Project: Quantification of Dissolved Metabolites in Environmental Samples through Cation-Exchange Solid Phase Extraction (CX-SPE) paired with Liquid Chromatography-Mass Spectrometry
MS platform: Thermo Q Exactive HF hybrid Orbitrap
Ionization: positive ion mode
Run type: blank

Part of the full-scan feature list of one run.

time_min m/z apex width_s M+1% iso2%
12.44 97.065 1.4e4 44 - -
12.45 294.952 6.7e4 262 - -
12.45 202.934 2.5e4 173 - -
12.45 108.081 1.4e4 44 - -
12.45 184.920 1.4e4 8 - -
12.47 397.398 1.5e4 52 - -
12.49 250.178 1.7e4 127 - -
12.50 587.249 2.8e4 35 - -
12.50 127.050 1.5e4 30 - -
12.50 296.918 1.5e4 45 - -
12.50 164.107 1.3e4 49 - -
12.52 105.045 6.6e4 15 - -
12.55 230.150 1.7e4 123 - -
12.57 139.050 2.2e4 271 - -
12.57 95.044 1.3e4 14 - -
12.58 219.983 1.4e4 36 - -
12.58 98.985 1.4e4 139 - -
12.58 127.062 1.3e4 20 - -
12.60 251.055 1.7e4 14 - -
12.60 229.119 1.3e4 11 - -
12.62 334.961 1.7e4 23 - -
12.63 379.150 3.0e4 11 - -
12.63 62.049 1.3e4 13 - -
12.65 89.042 2.3e4 12 - -
12.65 505.092 1.7e4 10 - -
12.66 588.233 6.7e4 10 - -
12.66 483.110 5.9e4 13 - -
12.66 393.120 5.6e4 11 - -
12.66 337.154 4.9e4 11 - -
12.66 398.125 3.8e4 11 - -
12.66 437.102 2.1e4 12 - -
12.66 527.159 1.7e4 11 - -
12.66 375.139 1.7e4 9 - -
12.66 543.162 1.7e4 7 - -
12.66 407.050 1.5e4 25 - -
12.66 370.184 1.3e4 6 - -
12.68 105.045 6.7e4 6 - -
12.68 435.105 5.9e4 13 - -
12.68 461.129 5.6e4 11 - -
12.68 228.998 5.5e4 15 - -
